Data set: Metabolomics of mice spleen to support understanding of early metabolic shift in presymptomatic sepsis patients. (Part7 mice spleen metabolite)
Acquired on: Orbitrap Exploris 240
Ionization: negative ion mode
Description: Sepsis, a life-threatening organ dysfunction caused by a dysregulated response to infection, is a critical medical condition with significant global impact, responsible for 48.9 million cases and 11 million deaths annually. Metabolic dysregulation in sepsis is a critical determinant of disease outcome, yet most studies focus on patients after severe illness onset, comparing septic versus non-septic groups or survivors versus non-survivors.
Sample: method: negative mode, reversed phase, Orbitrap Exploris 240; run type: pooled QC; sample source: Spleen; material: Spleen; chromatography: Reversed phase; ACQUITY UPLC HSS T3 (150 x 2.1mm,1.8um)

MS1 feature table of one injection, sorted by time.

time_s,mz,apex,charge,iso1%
320,364.019,7.9e4,-,-
320,102.949,3.2e5,-,-
320,213.088,2.4e5,-,-
320,386.118,8.8e4,-,-
320,332.147,8.2e4,-,-
320,597.211,6.8e4,-,-
320,395.205,6.4e4,-,-
321,295.094,4.9e5,-,-
321,389.168,4.5e5,1,17
321,357.214,3.9e5,1,14
321,444.002,3.7e5,1,19
321,689.161,2.7e5,-,-
321,469.950,2.3e5,-,-
321,277.083,2.2e5,-,-
321,613.136,1.9e5,1,43
321,468.942,1.8e5,-,-
321,381.155,1.7e5,-,-
321,589.932,1.7e5,-,-
321,649.113,1.5e5,-,-
321,485.005,1.5e5,-,-
321,471.946,1.5e5,-,-
321,412.064,1.4e5,-,-
321,774.447,1.3e5,2,76
321,387.189,1.2e5,-,-
321,308.102,8.4e4,-,-
321,302.136,7.9e4,-,-
321,374.158,7.2e4,-,-
321,484.938,6.7e4,-,-
321,459.997,6.6e4,-,-
322,406.123,4.9e5,-,-
322,488.999,3.3e5,1,18
322,478.971,2.3e5,1,13
322,392.055,2.1e5,1,19
322,433.973,1.9e5,-,-
322,290.118,1.4e5,-,-
322,316.152,1.3e5,-,-
322,459.171,1.1e5,-,-
322,460.045,1.1e5,-,-
322,470.937,9.8e4,-,-
322,131.035,9.6e4,-,-
322,134.048,7.8e4,-,-
322,366.167,7.6e4,-,-
322,277.119,7.0e4,-,-
322,537.985,6.0e4,-,-
322,504.995,5.8e4,-,-
322,780.402,3.6e5,1,42
322,437.053,3.3e5,1,18
322,532.264,2.9e5,-,-
322,820.327,2.8e5,-,-
322,427.024,2.1e5,-,-
322,578.270,1.9e5,1,25
322,403.097,1.9e5,-,-
322,534.226,1.6e5,1,35
322,330.167,1.2e5,-,-
322,416.995,1.2e5,-,-
322,350.183,1.2e5,-,-
322,387.225,1.1e5,-,-
322,418.992,9.6e4,-,-
322,523.166,9.3e4,-,-
322,445.150,8.5e4,-,-
322,429.021,8.1e4,-,-
322,418.003,7.8e4,-,-
322,382.026,6.3e4,-,-
322,419.999,5.7e4,-,-
323,301.131,2.7e5,-,-
323,302.066,2.0e5,-,-
323,563.747,9.9e4,-,-
323,529.162,5.8e4,-,-
324,312.095,3.4e5,1,10
324,411.012,1.1e5,-,-
324,400.983,1.1e5,-,-
324,437.089,6.7e4,-,-
324,258.916,6.2e4,-,-
324,375.225,6.0e4,-,-
324,136.910,2.8e5,-,-
324,346.162,2.2e5,-,-
324,515.247,1.6e5,-,-
324,364.199,1.4e5,-,-
324,138.907,8.3e4,-,-
324,257.914,8.1e4,-,-
324,231.871,7.3e4,-,-
324,182.897,6.9e4,-,-
324,92.920,6.2e4,-,-
324,207.919,6.2e4,-,-
325,283.068,4.5e5,-,-
325,162.839,4.1e5,-,-
325,215.868,3.7e5,-,-
325,125.873,3.2e5,-,-
325,336.859,2.6e5,1,10
325,217.866,2.4e5,-,-
325,126.881,2.4e5,-,-
325,227.894,2.3e5,-,-
325,137.899,2.3e5,-,-
325,180.900,2.2e5,-,-
325,127.870,2.1e5,-,-
325,229.874,2.0e5,-,-
325,239.903,2.0e5,-,-
325,170.871,1.9e5,-,-
325,180.973,1.5e5,-,-
325,128.878,1.5e5,-,-
325,211.918,1.4e5,-,-
325,172.868,1.3e5,-,-
325,183.848,1.3e5,-,-
325,256.955,1.3e5,-,-
325,819.428,1.3e5,1,41
325,197.902,1.2e5,-,-
325,205.840,1.1e5,-,-
325,187.861,1.1e5,-,-
325,681.861,9.5e4,2,57
325,326.830,9.5e4,-,-
325,221.842,9.3e4,-,-
325,207.837,8.7e4,-,-
325,185.845,8.5e4,-,-
325,238.858,7.1e4,-,-
325,248.887,7.1e4,-,-
325,123.902,7.0e4,-,-
325,193.877,7.0e4,-,-
325,153.900,6.8e4,-,-
325,189.858,6.8e4,-,-
325,197.890,6.6e4,-,-
326,177.957,1.4e5,-,-
326,219.845,1.4e5,-,-
326,470.237,1.1e5,-,-
326,167.928,7.3e4,-,-
326,389.984,4.8e5,1,17
326,400.013,3.8e5,-,-
326,410.042,3.3e5,1,22
326,581.269,2.6e5,-,-
326,226.120,2.5e5,-,-
326,459.930,2.1e5,-,-
326,469.959,2.0e5,-,-
326,343.235,2.0e5,-,-
326,479.988,1.6e5,-,-
326,461.927,1.4e5,-,-
326,402.010,1.2e5,-,-
326,357.961,1.1e5,-,-
326,221.093,1.1e5,-,-
326,294.123,1.0e5,-,-
326,365.044,9.8e4,-,-
326,434.990,8.8e4,-,-
326,321.985,8.7e4,-,-
326,379.112,8.6e4,-,-
326,932.460,8.4e4,1,50
326,391.235,7.5e4,-,-
326,359.958,6.9e4,-,-
326,372.139,6.3e4,-,-
326,511.793,5.8e4,-,-
327,384.988,3.3e5,1,14
327,233.097,2.0e5,-,-
327,696.296,1.6e5,-,-
327,374.959,1.6e5,-,-
327,745.375,1.1e5,-,-
327,376.956,1.1e5,-,-
328,316.188,4.6e5,1,16
328,395.017,4.2e5,1,14
328,443.263,4.2e5,1,25
328,296.100,3.9e5,-,-
328,479.239,3.5e5,1,19
328,489.268,3.3e5,-,-
328,341.084,2.7e5,-,-
328,450.149,2.7e5,-,-
328,286.071,2.2e5,-,-
328,506.258,1.6e5,-,-
328,381.155,1.4e5,-,-
328,718.380,1.4e5,-,-
328,274.141,1.3e5,-,-
328,364.087,1.3e5,-,-
328,481.079,1.2e5,-,-
328,471.051,1.0e5,-,-
328,673.353,9.4e4,-,-
328,459.171,9.4e4,-,-
328,297.058,8.3e4,-,-
328,557.256,7.6e4,-,-
328,288.068,7.2e4,-,-
328,461.022,7.0e4,-,-
328,213.088,3.7e5,-,-
328,245.114,3.1e5,-,-
328,378.016,2.5e5,-,-
328,379.023,2.4e5,-,-
328,367.987,1.6e5,1,36
328,258.146,1.5e5,-,-
328,403.963,1.4e5,-,-
328,357.214,1.0e5,-,-
328,405.960,9.2e4,-,-
328,390.037,8.9e4,-,-
328,430.180,8.1e4,-,-
328,381.024,7.1e4,-,-
328,347.086,6.3e4,-,-
328,478.949,5.8e4,-,-
329,160.842,3.9e5,-,-
329,359.183,2.2e5,-,-
329,136.863,8.2e4,-,-
329,338.183,5.9e4,-,-
330,681.297,1.1e5,-,-
330,170.833,8.7e4,-,-
330,340.128,1.6e5,-,-
330,307.016,1.2e5,-,-
330,416.252,1.1e5,-,-
330,363.050,9.3e4,-,-
330,558.162,8.5e4,-,-
330,776.359,8.1e4,1,60
331,490.174,4.9e5,-,-
331,640.253,4.5e5,1,31
331,528.268,3.1e5,-,-
331,308.023,2.9e5,-,-
331,352.101,2.5e5,-,-
331,162.982,1.9e5,-,-
331,272.125,1.8e5,-,-
331,503.101,1.7e5,1,22
331,297.995,1.4e5,-,-
331,475.983,1.1e5,-,-
331,299.992,1.1e5,-,-
331,443.161,9.6e4,-,-
331,273.055,9.6e4,-,-
331,706.906,9.0e4,2,86
332,459.210,2.5e5,-,-
332,125.036,2.4e5,-,-
332,371.109,1.8e5,-,-
332,382.011,1.4e5,-,-
332,638.363,1.2e5,-,-
332,300.066,1.2e5,-,-
332,405.073,1.2e5,-,-
332,310.020,1.0e5,-,-
332,151.051,1.0e5,-,-
332,511.134,9.9e4,-,-
332,130.944,8.9e4,-,-
332,463.983,8.8e4,-,-
332,199.007,8.5e4,-,-
332,360.178,8.3e4,-,-
332,591.107,8.2e4,-,-
332,512.123,8.0e4,-,-
332,180.034,7.6e4,-,-
332,154.089,7.4e4,-,-
332,394.162,6.3e4,-,-
332,316.057,6.3e4,-,-
332,321.067,6.1e4,-,-
332,365.948,4.5e5,1,10
332,357.052,4.4e5,1,20
332,536.085,3.7e5,1,29
332,329.057,2.8e5,-,-
332,267.080,2.3e5,-,-
332,572.062,2.2e5,-,-
332,486.938,1.5e5,-,-
332,242.080,1.4e5,-,-
332,171.116,1.3e5,-,-
332,357.226,1.1e5,-,-
332,384.010,1.1e5,-,-
332,288.156,1.0e5,-,-
332,388.173,9.5e4,-,-
332,331.115,8.3e4,-,-
333,399.083,1.6e5,-,-
333,110.976,7.8e4,-,-
333,266.083,5.7e4,-,-
334,482.124,3.2e5,-,-
334,495.050,1.5e5,-,-
334,455.215,8.7e4,-,-
334,453.170,8.2e4,-,-
334,301.152,7.4e4,-,-
334,723.309,5.9e4,-,-
334,419.047,5.0e5,-,-
334,147.045,4.6e5,-,-
334,351.005,4.4e5,-,-
334,371.266,3.7e5,1,12
334,375.225,2.8e5,-,-
334,274.141,2.5e5,-,-
334,497.064,2.3e5,1,25
334,329.220,2.0e5,-,-
334,318.167,1.8e5,-,-
334,188.941,1.8e5,-,-
334,213.124,1.6e5,-,-
334,232.059,1.4e5,-,-
334,229.937,1.2e5,-,-
334,294.030,1.1e5,-,-
334,845.994,1.0e5,2,83
334,377.989,9.4e4,-,-
334,157.931,9.0e4,-,-
334,280.041,7.8e4,-,-
334,191.020,7.3e4,-,-
334,328.152,7.1e4,-,-
334,253.968,6.9e4,-,-
334,308.007,6.7e4,-,-
334,433.071,5.7e4,-,-
335,713.223,4.8e5,1,36
335,384.078,4.2e5,1,21
335,289.945,3.8e5,1,11
335,89.024,3.7e5,-,-
335,265.004,3.6e5,-,-
335,244.130,3.2e5,1,9
335,302.172,3.1e5,-,-
335,418.039,2.6e5,-,-
335,810.340,2.5e5,-,-
335,467.933,2.5e5,1,30
335,426.073,2.2e5,1,40
335,388.199,2.1e5,-,-
335,661.135,1.7e5,-,-
335,318.010,1.6e5,-,-
335,496.055,1.3e5,-,-
335,472.078,9.0e4,-,-
335,575.006,8.2e4,-,-
335,254.976,8.1e4,-,-
335,315.167,8.0e4,-,-
335,185.947,7.8e4,-,-
335,143.952,7.3e4,-,-
335,186.934,7.2e4,-,-
335,245.097,7.0e4,-,-
335,420.035,6.6e4,-,-
335,421.928,5.8e4,-,-
335,189.940,5.8e4,-,-
335,676.188,4.4e5,1,38
335,501.080,4.0e5,1,35
335,361.105,3.6e5,-,-
335,302.136,2.2e5,-,-
335,542.061,1.8e5,1,29
335,466.111,1.7e5,-,-
335,337.008,1.6e5,-,-
335,388.040,1.3e5,-,-
335,372.985,9.6e4,-,-
335,455.932,9.2e4,-,-
335,312.951,7.6e4,-,-
335,322.980,6.8e4,-,-
335,473.186,6.1e4,-,-
336,553.293,3.2e5,2,55
336,371.977,2.2e5,-,-
336,584.120,1.6e5,-,-
336,373.974,1.5e5,-,-
336,298.965,1.4e5,-,-
336,347.037,1.4e5,-,-
336,359.193,1.1e5,-,-
336,845.438,1.0e5,-,-
336,355.000,8.5e4,-,-
336,346.029,8.4e4,-,-
336,586.118,6.3e4,-,-
336,374.981,6.2e4,-,-
336,367.960,6.1e4,-,-
336,306.999,5.8e4,-,-
337,544.293,2.8e5,1,21
337,534.297,1.9e5,-,-
337,322.154,1.7e5,-,-
337,349.173,8.9e4,-,-
337,466.242,8.5e4,-,-
337,415.231,7.3e4,-,-
337,471.294,6.2e4,-,-
337,258.146,3.7e5,1,14
337,137.899,1.8e5,-,-
337,155.874,1.6e5,-,-
337,452.192,7.8e4,-,-
337,149.887,7.4e4,-,-
337,349.868,6.8e4,-,-
338,346.047,4.2e5,1,15
338,336.018,2.8e5,-,-
338,215.869,2.3e5,-,-
338,316.152,2.2e5,-,-
338,180.973,1.6e5,-,-
338,346.209,1.4e5,-,-
338,127.870,1.4e5,-,-
338,301.049,8.7e4,-,-
338,639.176,8.3e4,-,-
338,465.120,7.6e4,-,-
338,338.015,7.1e4,-,-
338,134.988,6.7e4,-,-
338,809.381,6.6e4,-,-
338,189.858,6.3e4,-,-
338,300.204,6.1e4,-,-
338,163.941,5.8e4,-,-
339,288.157,1.9e5,-,-
339,432.003,1.7e5,-,-
339,766.350,1.5e5,1,40
339,520.299,1.5e5,-,-
339,325.990,1.5e5,-,-
339,332.183,1.4e5,-,-
339,157.872,1.1e5,-,-
339,402.149,1.0e5,-,-
339,187.861,9.7e4,-,-
339,291.021,8.8e4,-,-
339,324.133,6.7e4,-,-
339,780.922,6.6e4,-,-
339,300.042,6.1e4,-,-
339,231.871,5.9e4,-,-
339,381.163,3.3e5,-,-
339,318.167,2.8e5,-,-
339,274.141,2.3e5,-,-
339,442.032,1.6e5,-,-
339,364.173,8.8e4,-,-
339,691.333,7.7e4,1,38
339,339.838,5.6e4,-,-
340,414.029,9.9e4,-,-
341,317.126,3.5e5,1,16
341,344.183,3.3e5,-,-
341,609.337,2.1e5,1,34
341,424.058,2.0e5,-,-
341,393.128,1.9e5,-,-
341,272.162,1.6e5,1,18
341,396.127,1.4e5,-,-
341,292.130,1.3e5,-,-
341,536.295,1.2e5,-,-
341,302.172,1.1e5,-,-
341,379.175,8.1e4,-,-
341,379.060,8.0e4,-,-
341,389.183,7.9e4,-,-
341,404.000,7.6e4,-,-
